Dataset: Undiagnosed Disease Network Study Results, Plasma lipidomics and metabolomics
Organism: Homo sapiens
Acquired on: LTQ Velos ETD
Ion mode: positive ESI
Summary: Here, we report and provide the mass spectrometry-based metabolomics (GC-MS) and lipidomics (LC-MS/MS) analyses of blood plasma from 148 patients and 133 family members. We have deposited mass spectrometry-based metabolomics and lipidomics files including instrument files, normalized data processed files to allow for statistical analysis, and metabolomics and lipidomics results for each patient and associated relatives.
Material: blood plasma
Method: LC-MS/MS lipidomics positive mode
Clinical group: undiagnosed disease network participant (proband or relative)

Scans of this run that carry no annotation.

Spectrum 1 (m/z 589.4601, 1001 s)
top at m/z 531.3865.
high at m/z 571.4562.
mid at m/z 277.2535 313.3000 319.3069 507.2914 529.3510 570.6062.
low at m/z 253.2139 263.2098 297.2077 308.2590 345.3431 421.1769 426.3600 464.4500 476.5004 486.1971 515.8058 516.6074 545.5403 580.8035.

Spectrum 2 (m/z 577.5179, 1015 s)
top at m/z 577.5099.
high at m/z 265.2191.
mid at m/z 135.0721 237.1534 239.1420 247.2145 321.2437 503.5065.
low at m/z 121.1332 123.0953 125.0958 137.1339 149.1253 151.0635 153.0212 163.1379 165.1453 191.1934 221.1966 266.2251 267.2208 521.5010.

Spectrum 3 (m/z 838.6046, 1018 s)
top at m/z 146.9818 570.4572 694.4490 753.5243.
high at m/z 184.0735 548.4736.
mid at m/z 569.4532 713.4591.
low at m/z 103.0461 164.0214 168.0819 169.9628 233.7415 251.7165 307.2022 312.1866 361.9608 574.4178 640.6176 655.3688 734.1669 749.6396.

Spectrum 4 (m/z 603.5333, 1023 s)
top at m/z 265.2308.
mid at m/z 135.0396 149.1082 247.2230 321.2755 529.5187.
low at m/z 151.1436 153.0516 163.1200 165.1088 177.1246 323.2547 547.5800.

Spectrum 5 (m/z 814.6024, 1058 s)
top at m/z 629.6133.
high at m/z 756.6109.
mid at m/z 627.5917 628.6442.
low at m/z 673.6662 755.5976 771.1613.

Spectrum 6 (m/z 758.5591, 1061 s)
top at m/z 184.0869.
high at m/z 185.0655.
mid at m/z 186.0330.

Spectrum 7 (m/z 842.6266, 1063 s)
top at m/z 784.5748.
high at m/z 804.4760.
mid at m/z 771.6224 783.6430 805.5482.
low at m/z 657.4586 745.5299.

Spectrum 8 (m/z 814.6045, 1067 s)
top at m/z 629.5347 756.5548.
mid at m/z 627.5290 628.5842 673.5516.
low at m/z 502.4047 779.6356.

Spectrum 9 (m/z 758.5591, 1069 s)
top at m/z 184.0732.
mid at m/z 185.0769 186.0777.
low at m/z 124.9998.

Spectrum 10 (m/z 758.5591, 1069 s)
top at m/z 184.0375.
high at m/z 185.0396.
mid at m/z 186.1245.

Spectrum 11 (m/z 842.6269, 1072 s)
top at m/z 784.5280 804.6150.
high at m/z 805.5218.
mid at m/z 783.4332.
low at m/z 384.3438 478.3474 502.3195 576.3455 600.1154 659.3636 680.6806 713.5280 731.1826 757.5390 771.4819 773.7704 806.2661 810.4126 816.9397 820.6439 824.4700 825.6696.

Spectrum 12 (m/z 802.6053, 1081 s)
top at m/z 184.0732.
mid at m/z 146.9814 179.8626 214.2508 252.1047 278.7770 316.0894 380.9326 412.0962 444.2185 486.3936 608.6227 619.4639 697.2303 706.9176.
low at m/z 325.2827 755.7692.

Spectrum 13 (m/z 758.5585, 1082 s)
top at m/z 184.0322.
high at m/z 185.0268.
mid at m/z 186.0346.

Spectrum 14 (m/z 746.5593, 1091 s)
top at m/z 184.0053.
high at m/z 184.9933.
mid at m/z 185.9712 622.4631.
low at m/z 362.2311 385.2274.

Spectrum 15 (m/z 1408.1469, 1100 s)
top at m/z 703.6541 704.6143 887.6893.
high at m/z 886.6858.
mid at m/z 705.5861 888.6666.
low at m/z 685.6003 686.7353 717.6503 718.5929.

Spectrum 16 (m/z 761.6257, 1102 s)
top at m/z 184.0268 621.5486 703.5718.
high at m/z 622.5200 719.6029.
mid at m/z 185.0626 187.1237 282.0123 462.8295 521.3261 639.6042 732.5905 743.7670 744.6675.
low at m/z 436.3546 464.1700 523.6666 599.6299 624.5135 702.2751.

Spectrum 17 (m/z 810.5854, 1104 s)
top at m/z 184.0733.
high at m/z 185.0770.
mid at m/z 186.0777.
low at m/z 124.9998 187.0811.

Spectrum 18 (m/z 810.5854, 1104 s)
top at m/z 184.0553.
high at m/z 185.0467.
mid at m/z 186.0807.
low at m/z 187.1456.

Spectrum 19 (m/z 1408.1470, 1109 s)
top at m/z 703.6437 704.6617 887.7042.
high at m/z 705.6297 886.6511 888.7000.
low at m/z 685.6330 686.7468 717.5721 718.6179.

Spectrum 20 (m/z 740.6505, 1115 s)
top at m/z 184.0487.
mid at m/z 185.0567 186.0272 599.5222 710.8042 722.6604.
low at m/z 721.6494.

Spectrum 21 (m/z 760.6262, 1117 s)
top at m/z 577.5628.
high at m/z 701.5551.
mid at m/z 146.9818 184.0732.
low at m/z 537.5698 555.5814 760.6283.

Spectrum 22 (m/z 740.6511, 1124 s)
top at m/z 184.0422.
high at m/z 599.4952.
mid at m/z 185.0156 186.0169 722.6442.

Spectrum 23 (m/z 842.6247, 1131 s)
top at m/z 784.6080.
mid at m/z 657.5628 783.6709 804.5735.
low at m/z 605.6393 783.0464 805.5494.

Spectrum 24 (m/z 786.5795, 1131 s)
top at m/z 184.0607.
high at m/z 185.0577 186.1024.
mid at m/z 187.1593 645.6238 743.4970.
low at m/z 663.6414.

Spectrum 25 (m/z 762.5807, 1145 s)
top at m/z 184.0732.
high at m/z 185.0769 186.0777.
mid at m/z 187.0810.
low at m/z 124.9997 188.0821.

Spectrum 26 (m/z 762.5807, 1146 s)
top at m/z 184.0803 186.0803.
high at m/z 185.0910.
mid at m/z 187.1290.
low at m/z 188.0314.

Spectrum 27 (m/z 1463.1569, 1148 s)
top at m/z 705.6195 758.6201 941.7012.
mid at m/z 772.7094 941.0631.
low at m/z 719.5299 888.8660 1404.1694.

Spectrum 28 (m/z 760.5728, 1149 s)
top at m/z 184.0748.
high at m/z 185.0783.
mid at m/z 186.0804.

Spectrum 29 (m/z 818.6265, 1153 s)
top at m/z 184.0034 760.5792.
high at m/z 759.6024.
mid at m/z 780.5765.
low at m/z 185.1217 499.3128 652.5211 781.6078 800.3668.

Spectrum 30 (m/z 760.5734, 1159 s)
top at m/z 184.0316.
high at m/z 185.0340.
mid at m/z 186.0378.

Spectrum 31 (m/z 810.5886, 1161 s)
top at m/z 184.0391.
mid at m/z 185.0117 750.5920.
low at m/z 186.0301 749.6427 751.5331.

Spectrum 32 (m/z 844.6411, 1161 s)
top at m/z 786.7708.
high at m/z 785.6302.
mid at m/z 806.6036 807.6284.
low at m/z 784.7500 813.9948.

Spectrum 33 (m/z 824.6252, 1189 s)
top at m/z 766.5269.
high at m/z 544.3453.
mid at m/z 184.0719 765.4910 792.5922.
low at m/z 198.0676 526.3490 551.5849 641.4460.

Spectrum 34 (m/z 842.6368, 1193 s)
top at m/z 784.6284.
mid at m/z 184.0874 700.9721 783.6153.
low at m/z 657.6973 659.6596.

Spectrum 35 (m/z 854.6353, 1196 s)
top at m/z 796.5918.
mid at m/z 528.3635 550.3711 794.6890 795.6611.
low at m/z 671.5367 822.7031.

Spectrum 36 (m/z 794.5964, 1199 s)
top at m/z 184.0849 735.5522.
mid at m/z 185.0568 527.3704 611.5661.
low at m/z 186.0786 526.3903 528.4133.

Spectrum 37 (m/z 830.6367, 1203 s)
top at m/z 184.0731 647.5639.
high at m/z 146.9817.
mid at m/z 118.9883 128.9782 139.8667 152.0851 198.0320 208.9001 225.1802 236.0175 391.9605 477.6779 537.8849 625.5162 653.4342 771.5670.

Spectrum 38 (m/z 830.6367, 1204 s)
top at m/z 771.4956 772.5812.
mid at m/z 184.0749 647.5141 770.8680.
low at m/z 504.4111 790.5166 794.6837.

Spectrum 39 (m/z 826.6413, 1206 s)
top at m/z 767.6318 768.7229 826.6419.
mid at m/z 184.0165 462.3473 567.6149 627.7642 641.6164 643.8513 650.6047 685.7733 686.4259 692.4335 712.5675 739.8182 766.4997 780.5213 794.7236 795.7233 796.7201 808.7645 816.7839.

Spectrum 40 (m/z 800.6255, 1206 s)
top at m/z 742.5739.
mid at m/z 184.0021 520.3458 768.6237.
low at m/z 185.0022 676.5255 741.5607.

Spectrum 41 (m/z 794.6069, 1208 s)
top at m/z 184.0672.
high at m/z 735.5228.
mid at m/z 611.5436.
low at m/z 184.8509 508.4576.

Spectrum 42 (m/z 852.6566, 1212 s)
top at m/z 794.5740.
mid at m/z 611.6304 793.4902 795.5577.
low at m/z 184.0788 585.3692 669.4280 676.6544 740.5334 802.5857 832.6622 833.5914.

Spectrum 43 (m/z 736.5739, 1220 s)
top at m/z 184.0733.
mid at m/z 185.0769 186.0777.
low at m/z 124.9998.

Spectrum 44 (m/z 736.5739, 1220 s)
top at m/z 184.0844.
high at m/z 185.0681.
mid at m/z 186.1093.

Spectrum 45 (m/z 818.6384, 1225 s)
top at m/z 760.6392.
high at m/z 184.0559.
mid at m/z 759.5856.
low at m/z 526.3959 677.6033 758.7794.

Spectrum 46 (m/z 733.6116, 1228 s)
top at m/z 184.0733.
mid at m/z 185.0770 186.0777.

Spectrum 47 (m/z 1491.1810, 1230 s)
top at m/z 760.6274 761.6410 943.6852 944.6998.
high at m/z 731.6034 732.6485.
mid at m/z 774.7202 775.6642.
low at m/z 745.6713 746.7510 914.6771 1433.3557.

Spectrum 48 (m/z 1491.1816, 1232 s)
top at m/z 760.5806 943.6204.
high at m/z 731.5645.
mid at m/z 774.5559.
low at m/z 745.5555.

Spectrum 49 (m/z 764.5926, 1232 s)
top at m/z 184.0733.
high at m/z 185.0770 186.0777.
mid at m/z 187.0813.
low at m/z 124.9997.

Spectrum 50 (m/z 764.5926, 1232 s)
top at m/z 183.9853.
high at m/z 184.9997 186.0081.
mid at m/z 187.0195.
low at m/z 188.0239.

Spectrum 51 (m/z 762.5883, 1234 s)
top at m/z 184.0822.
high at m/z 185.0706.
mid at m/z 186.0820.

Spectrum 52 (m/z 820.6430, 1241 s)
top at m/z 184.0378 761.5317.
high at m/z 762.6501.
mid at m/z 185.1256 637.6381 782.6245.
low at m/z 534.4638 783.6402.

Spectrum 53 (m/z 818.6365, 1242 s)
top at m/z 184.0106 760.6399.
mid at m/z 504.3687 505.3574 506.3392 552.3343 675.8413 676.6569 677.6566 759.5448.
low at m/z 507.4283 526.2410.

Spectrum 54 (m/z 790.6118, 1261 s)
top at m/z 184.0734.
high at m/z 185.0770 186.0778.
mid at m/z 187.0812.
low at m/z 124.9999.

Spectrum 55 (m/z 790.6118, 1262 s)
top at m/z 184.0442.
high at m/z 185.0777 186.0842.
mid at m/z 187.0768.

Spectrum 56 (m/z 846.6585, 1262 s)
top at m/z 788.7024.
mid at m/z 184.0902 787.6105 808.5246.
low at m/z 661.7220 809.6262.

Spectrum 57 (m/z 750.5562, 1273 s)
top at m/z 184.0732 551.3284 607.3915.
high at m/z 495.2657.
mid at m/z 146.9817 185.0771 186.0778 626.5210 663.4525.
low at m/z 125.0002 439.2023 603.5294 604.5408 625.5129.

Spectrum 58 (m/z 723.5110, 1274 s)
top at m/z 664.4794.
high at m/z 599.6081 663.4678.
mid at m/z 598.5314 608.5394 625.6174.
low at m/z 184.1650 281.3234 346.2675 577.6202 607.4713 635.7904 679.7852.

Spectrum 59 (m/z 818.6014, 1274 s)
top at m/z 184.0109.
high at m/z 759.5171.
mid at m/z 550.2762 633.5584 677.5499.
low at m/z 508.3191 676.6619 758.7060 775.5010.

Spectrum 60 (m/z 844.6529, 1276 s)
top at m/z 785.4690 786.6219.
high at m/z 184.0691.
mid at m/z 659.6072.
low at m/z 550.3201 661.6165 812.6631 826.7308.
